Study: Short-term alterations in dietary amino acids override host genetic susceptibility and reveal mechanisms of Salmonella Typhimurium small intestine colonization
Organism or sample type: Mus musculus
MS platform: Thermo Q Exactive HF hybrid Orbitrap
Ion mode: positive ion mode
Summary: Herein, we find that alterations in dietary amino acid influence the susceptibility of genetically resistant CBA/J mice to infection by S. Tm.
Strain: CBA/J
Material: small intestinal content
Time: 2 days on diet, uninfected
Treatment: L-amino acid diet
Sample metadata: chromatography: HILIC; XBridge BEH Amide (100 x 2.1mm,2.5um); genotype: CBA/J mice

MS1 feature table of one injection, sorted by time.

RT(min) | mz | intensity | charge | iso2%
3.11 | 1032.0915 | 1.4e6 | - | -
3.11 | 536.4586 | 7.6e5 | - | -
3.11 | 355.2630 | 4.5e5 | - | -
3.11 | 143.0856 | 3.8e5 | - | -
3.12 | 1049.6200 | 3.0e6 | - | -
3.12 | 114.6190 | 1.4e6 | - | -
3.12 | 1030.5780 | 1.2e6 | - | -
3.12 | 114.7304 | 7.6e5 | - | -
3.12 | 159.1169 | 7.1e5 | - | -
3.12 | 133.5799 | 7.0e5 | - | -
3.12 | 337.2524 | 6.8e5 | - | -
3.12 | 530.2063 | 4.3e5 | - | -
3.13 | 1040.1033 | 1.5e6 | 1 | -
3.13 | 790.9706 | 5.1e5 | - | -
3.14 | 1034.5936 | 2.7e6 | - | -
3.14 | 782.4578 | 1.8e6 | 2 | -
3.14 | 1049.1182 | 4.8e5 | - | -
3.14 | 773.9443 | 1.4e6 | 1 | -
3.14 | 783.4603 | 8.9e5 | 2 | -
3.15 | 480.2972 | 4.0e5 | - | -
3.15 | 158.1540 | 4.6e5 | - | -
3.16 | 533.3016 | 2.7e6 | 1 | -
3.16 | 1029.5747 | 1.9e6 | - | -
3.16 | 500.2841 | 1.8e6 | 1 | -
3.16 | 74.0964 | 1.5e6 | - | -
3.16 | 516.2808 | 7.2e5 | - | -
3.16 | 1033.0927 | 5.4e5 | - | -
3.16 | 480.2573 | 4.2e5 | - | -
3.16 | 652.3375 | 8.4e5 | - | -
3.17 | 533.3064 | 2.9e6 | 1 | -
3.17 | 533.2743 | 4.6e5 | - | -
3.17 | 774.4464 | 9.1e5 | - | -
3.17 | 423.1982 | 3.8e5 | - | -
3.18 | 118.1225 | 7.0e5 | - | -
3.18 | 534.3070 | 6.4e5 | - | -
3.18 | 534.3516 | 6.2e5 | - | -
3.18 | 138.0492 | 4.8e5 | - | -
3.18 | 128.0620 | 3.9e5 | - | -
3.18 | 92.0372 | 8.2e5 | - | -
3.18 | 105.0699 | 6.6e5 | - | -
3.19 | 533.3495 | 2.3e6 | 1 | -
3.19 | 233.1577 | 1.1e6 | - | -
3.21 | 1042.1065 | 4.9e5 | - | -
3.21 | 533.2946 | 1.1e6 | - | -
3.21 | 533.3629 | 5.5e5 | - | -
3.22 | 126.0219 | 1.9e6 | - | -
3.22 | 74.0964 | 1.6e6 | - | -
3.22 | 91.0545 | 7.0e5 | - | -
3.22 | 515.2868 | 1.4e6 | - | -
3.24 | 533.2808 | 6.1e5 | - | -
3.24 | 496.2724 | 7.2e5 | - | -
3.24 | 534.3094 | 6.2e5 | - | -
3.24 | 533.3771 | 5.8e5 | - | -
3.24 | 441.2234 | 4.0e5 | - | -
3.25 | 226.1802 | 4.1e5 | - | -
3.25 | 548.3445 | 7.9e5 | - | -
3.27 | 137.0459 | 3.4e6 | - | -
3.28 | 74.0964 | 2.0e6 | - | -
3.28 | 190.1074 | 6.5e5 | - | -
3.28 | 760.4774 | 4.6e5 | - | -
3.29 | 547.3410 | 2.2e6 | - | -
3.29 | 114.0662 | 2.1e6 | - | -
3.29 | 407.2388 | 1.8e6 | - | -
3.29 | 530.3151 | 7.1e5 | - | -
3.29 | 74.0964 | 2.1e6 | - | -
3.30 | 313.1545 | 3.8e5 | - | -
3.32 | 321.1114 | 6.1e5 | 1 | -
3.35 | 203.1027 | 6.0e5 | - | -
3.35 | 376.2226 | 3.8e5 | - | -
3.35 | 458.2020 | 3.4e6 | - | -
3.36 | 478.2760 | 1.2e6 | - | -
3.36 | 244.1180 | 1.4e6 | - | -
3.37 | 459.2053 | 8.1e5 | - | -
3.38 | 115.0699 | 9.1e5 | - | -
3.38 | 74.0964 | 2.7e6 | - | -
3.39 | 513.2709 | 4.9e5 | - | -
3.39 | 102.1278 | 5.1e5 | - | -
3.40 | 512.2678 | 1.6e6 | - | -
3.40 | 136.0618 | 3.8e5 | - | -
3.41 | 629.3576 | 6.3e5 | 1 | -
3.41 | 1027.5592 | 4.3e5 | - | -
3.41 | 530.2978 | 1.9e6 | 1 | -
3.41 | 483.2769 | 7.7e5 | - | -
3.41 | 449.2759 | 4.1e5 | - | -
3.42 | 118.0862 | 4.5e5 | - | -
3.43 | 137.0459 | 3.6e6 | - | -
3.43 | 482.2841 | 2.9e6 | - | -
3.43 | 342.2387 | 1.2e6 | - | -
3.43 | 318.1811 | 7.5e5 | - | -
3.43 | 480.2575 | 3.8e5 | - | -
3.45 | 480.2982 | 3.8e5 | - | -
3.47 | 166.0724 | 5.4e5 | - | -
3.47 | 392.1483 | 5.1e5 | - | -
3.48 | 415.2913 | 6.3e5 | - | -
3.50 | 330.2386 | 1.2e6 | - | -
3.51 | 534.3040 | 6.4e5 | - | -
3.51 | 533.2879 | 5.0e5 | - | -
3.52 | 534.3524 | 6.8e5 | - | -
3.52 | 516.3213 | 4.9e5 | - | -
3.52 | 480.2984 | 3.9e5 | - | -
